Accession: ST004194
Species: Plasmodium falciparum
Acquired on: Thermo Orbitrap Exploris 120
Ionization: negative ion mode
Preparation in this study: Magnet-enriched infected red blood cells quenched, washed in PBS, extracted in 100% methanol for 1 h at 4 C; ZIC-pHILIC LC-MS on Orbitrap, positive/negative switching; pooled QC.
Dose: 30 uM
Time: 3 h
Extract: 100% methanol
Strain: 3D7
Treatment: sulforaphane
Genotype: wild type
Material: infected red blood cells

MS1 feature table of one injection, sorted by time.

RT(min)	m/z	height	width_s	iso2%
3.47	296.114	7.0e4	6	-
3.49	310.130	1.3e5	18	-
3.49	227.167	6.6e4	10	-
3.50	161.045	1.1e5	190	-
3.52	283.256	1.4e5	10	-
3.52	224.166	7.2e4	17	-
3.53	739.512	4.1e5	49	-
3.53	820.520	6.7e4	68	-
3.53	79.391	6.6e4	50	-
3.55	169.098	1.9e5	49	-
3.55	255.224	7.2e4	36	-
3.55	894.587	6.8e4	35	-
3.56	281.241	9.5e4	5	-
3.56	306.252	6.5e4	89	-
3.58	91.040	7.9e4	18	-
3.58	267.114	7.9e4	38	-
3.58	93.020	6.5e4	9	-
3.59	190.054	3.4e5	33	-
3.59	164.035	1.4e5	75	-
3.61	165.019	7.3e4	70	-
3.61	134.895	7.0e4	22	-
3.61	701.533	6.5e4	88	-
3.62	752.555	8.1e4	84	-
3.64	255.241	8.0e4	23	-
3.64	281.259	7.5e4	17	-
3.65	187.007	3.0e5	34	-
3.65	201.124	7.2e4	25	-
3.69	283.256	1.5e5	6	-
3.70	130.087	8.3e4	163	-
3.70	93.020	7.2e4	13	-
3.76	136.040	1.4e5	50	-
3.79	96.970	1.1e5	76	-
3.81	283.256	1.5e5	5	-
3.84	98.025	1.1e5	164	-
3.85	93.001	6.7e4	90	-
3.87	123.902	3.2e5	80	-
3.87	281.241	8.6e4	7	-
3.88	283.256	1.5e5	20	-
3.88	128.035	1.2e5	126	-
3.88	121.041	7.4e4	117	-
